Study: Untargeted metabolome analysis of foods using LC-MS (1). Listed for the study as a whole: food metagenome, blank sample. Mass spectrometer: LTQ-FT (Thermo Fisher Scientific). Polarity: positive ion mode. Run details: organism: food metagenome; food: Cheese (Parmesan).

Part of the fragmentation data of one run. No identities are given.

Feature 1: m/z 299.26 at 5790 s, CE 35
282.26 -> I=100

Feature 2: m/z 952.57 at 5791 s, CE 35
936.25 -> I=100 / 832.39 -> I=31 / 848.38 -> I=17 / 329.27 -> I=16 /
330.20 -> I=9 / 831.19 -> I=8 / 354.23 -> I=7 / 353.30 -> I=7 /
709.87 -> I=7 / 567.01 -> I=6

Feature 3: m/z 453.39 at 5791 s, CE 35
227.11 -> I=100 / 436.34 -> I=58 / 228.10 -> I=58 / 310.38 -> I=40 /
210.27 -> I=19 / 209.28 -> I=13 / 437.32 -> I=13 / 407.56 -> I=12 /
192.16 -> I=12 / 191.05 -> I=9

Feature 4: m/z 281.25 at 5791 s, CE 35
263.24 -> I=100 / 245.28 -> I=23 / 211.23 -> I=12 / 179.18 -> I=9 /
235.25 -> I=8 / 153.05 -> I=7 / 197.27 -> I=6 / 239.23 -> I=5 /
203.28 -> I=5 / 111.07 -> I=4

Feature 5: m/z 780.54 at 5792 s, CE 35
764.32 -> I=100 / 763.37 -> I=91 / 702.69 -> I=14 / 703.68 -> I=14 /
497.62 -> I=9 / 305.44 -> I=8 / 675.40 -> I=7 / 623.18 -> I=6 /
392.98 -> I=5 / 720.52 -> I=5

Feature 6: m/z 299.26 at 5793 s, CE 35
282.17 -> I=100 / 279.57 -> I=4 / 252.02 -> I=2 / 282.79 -> I=1 /
258.58 -> I=1

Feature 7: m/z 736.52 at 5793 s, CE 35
720.42 -> I=100 / 719.28 -> I=21 / 632.24 -> I=12 / 547.31 -> I=9 /
350.23 -> I=5 / 526.56 -> I=5 / 403.33 -> I=4 / 619.24 -> I=4 /
493.36 -> I=4 / 508.16 -> I=3

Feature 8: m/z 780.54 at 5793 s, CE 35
763.52 -> I=100 / 764.50 -> I=66 / 623.35 -> I=17 / 349.20 -> I=12 /
418.53 -> I=9 / 704.02 -> I=8 / 305.22 -> I=7 / 720.56 -> I=7 /
762.60 -> I=7 / 738.54 -> I=6

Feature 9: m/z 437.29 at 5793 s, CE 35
293.25 -> I=100 / 349.33 -> I=98 / 419.31 -> I=18 / 286.70 -> I=12 /
406.30 -> I=9 / 145.07 -> I=8 / 321.17 -> I=8 / 294.26 -> I=7 /
265.05 -> I=7 / 250.97 -> I=6

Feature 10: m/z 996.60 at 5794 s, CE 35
979.43 -> I=100 / 875.35 -> I=59 / 891.17 -> I=30 / 529.20 -> I=23 /
715.34 -> I=22 / 978.71 -> I=21 / 959.71 -> I=20 / 329.43 -> I=19 /
477.36 -> I=18 / 621.41 -> I=16

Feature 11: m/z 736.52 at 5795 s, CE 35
720.51 -> I=100 / 719.61 -> I=41 / 676.59 -> I=11 / 701.74 -> I=8 /
375.47 -> I=6 / 648.52 -> I=6 / 454.50 -> I=6 / 659.89 -> I=5 /
411.38 -> I=5 / 580.39 -> I=5

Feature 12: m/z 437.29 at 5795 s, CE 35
293.30 -> I=100 / 349.40 -> I=95 / 419.31 -> I=19 / 396.26 -> I=17 /
418.57 -> I=9 / 299.63 -> I=6 / 321.31 -> I=4 / 269.34 -> I=4 /
377.13 -> I=4 / 392.65 -> I=3

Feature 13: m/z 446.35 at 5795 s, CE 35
397.43 -> I=100 / 327.27 -> I=29 / 415.08 -> I=5 / 145.21 -> I=5 /
297.17 -> I=5 / 400.64 -> I=3 / 410.20 -> I=2 / 236.16 -> I=2 /
428.40 -> I=2 / 360.17 -> I=1

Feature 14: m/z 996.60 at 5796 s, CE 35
979.09 -> I=100 / 875.49 -> I=61 / 979.72 -> I=52 / 477.32 -> I=28 /
329.31 -> I=26 / 874.85 -> I=15 / 846.92 -> I=11 / 935.39 -> I=10 /
697.09 -> I=9 / 523.20 -> I=9

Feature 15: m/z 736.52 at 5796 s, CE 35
720.37 -> I=100 / 719.45 -> I=49 / 305.20 -> I=9 / 676.50 -> I=8 /
306.27 -> I=5 / 649.60 -> I=5 / 349.92 -> I=4 / 691.70 -> I=4 /
309.11 -> I=4 / 588.45 -> I=4

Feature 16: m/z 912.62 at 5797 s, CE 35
895.44 -> I=100 / 894.72 -> I=22 / 529.36 -> I=18 / 658.73 -> I=16 /
359.49 -> I=14 / 719.60 -> I=13 / 852.54 -> I=12 / 545.27 -> I=10 /
552.31 -> I=9 / 793.88 -> I=8

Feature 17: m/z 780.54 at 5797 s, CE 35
763.49 -> I=100 / 764.49 -> I=42 / 762.68 -> I=27 / 676.48 -> I=19 /
304.90 -> I=16 / 702.59 -> I=13 / 720.45 -> I=12 / 703.62 -> I=12 /
289.91 -> I=12 / 682.44 -> I=7

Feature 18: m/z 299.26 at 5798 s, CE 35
281.15 -> I=100 / 299.09 -> I=7 / 263.22 -> I=3

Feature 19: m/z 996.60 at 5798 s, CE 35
979.26 -> I=100 / 875.38 -> I=43 / 934.16 -> I=9 / 771.37 -> I=9 /
697.16 -> I=8 / 477.22 -> I=6 / 329.32 -> I=6 / 919.96 -> I=5 /
521.02 -> I=5 / 461.27 -> I=4

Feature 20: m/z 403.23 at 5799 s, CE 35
328.97 -> I=100 / 361.16 -> I=15 / 272.96 -> I=12 / 268.81 -> I=5 /
152.96 -> I=3 / 258.93 -> I=2 / 385.19 -> I=2 / 136.96 -> I=1

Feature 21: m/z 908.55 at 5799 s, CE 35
891.35 -> I=100 / 787.34 -> I=49 / 683.31 -> I=10 / 477.37 -> I=10 /
847.48 -> I=8 / 485.19 -> I=8 / 890.14 -> I=7 / 507.29 -> I=7 /
311.10 -> I=6 / 655.51 -> I=6

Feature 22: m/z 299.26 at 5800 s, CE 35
281.12 -> I=100 / 299.13 -> I=6 / 263.35 -> I=2

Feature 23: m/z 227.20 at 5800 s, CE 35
210.13 -> I=100 / 192.09 -> I=24 / 172.03 -> I=5 / 158.05 -> I=4 /
157.14 -> I=4 / 143.29 -> I=3 / 144.09 -> I=3 / 136.24 -> I=1 /
130.02 -> I=1 / 110.09 -> I=1

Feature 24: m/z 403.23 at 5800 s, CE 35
328.93 -> I=100 / 360.95 -> I=13 / 272.97 -> I=11 / 268.72 -> I=5 /
217.02 -> I=2 / 153.06 -> I=2 / 212.67 -> I=2 / 259.11 -> I=1 /
271.46 -> I=1

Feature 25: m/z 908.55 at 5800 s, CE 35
891.37 -> I=100 / 787.36 -> I=41 / 477.15 -> I=17 / 743.27 -> I=10 /
331.00 -> I=7 / 803.06 -> I=7 / 654.68 -> I=7 / 697.11 -> I=7 /
329.35 -> I=6 / 545.56 -> I=6

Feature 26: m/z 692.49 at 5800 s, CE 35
675.38 -> I=100 / 305.39 -> I=12 / 632.61 -> I=11 / 349.42 -> I=9 /
587.23 -> I=7 / 393.41 -> I=4 / 530.64 -> I=4 / 674.58 -> I=3 /
381.16 -> I=3 / 604.83 -> I=3

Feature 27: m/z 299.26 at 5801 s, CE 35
281.23 -> I=100 / 299.10 -> I=7 / 263.25 -> I=3

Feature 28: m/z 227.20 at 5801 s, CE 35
210.13 -> I=100 / 192.19 -> I=23 / 172.13 -> I=3 / 142.83 -> I=3 /
144.17 -> I=2 / 158.04 -> I=2 / 130.10 -> I=2 / 171.30 -> I=2 /
186.15 -> I=2 / 157.13 -> I=2

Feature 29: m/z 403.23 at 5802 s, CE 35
328.98 -> I=100 / 272.98 -> I=13 / 360.99 -> I=11 / 268.88 -> I=4 /
212.91 -> I=3 / 276.55 -> I=2 / 217.14 -> I=2 / 258.76 -> I=2 /
385.40 -> I=1

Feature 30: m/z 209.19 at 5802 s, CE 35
191.11 -> I=100 / 135.00 -> I=9 / 149.09 -> I=8 / 108.99 -> I=7 /
121.06 -> I=5 / 95.02 -> I=5 / 111.01 -> I=2 / 107.02 -> I=2 /
123.05 -> I=2 / 99.04 -> I=2
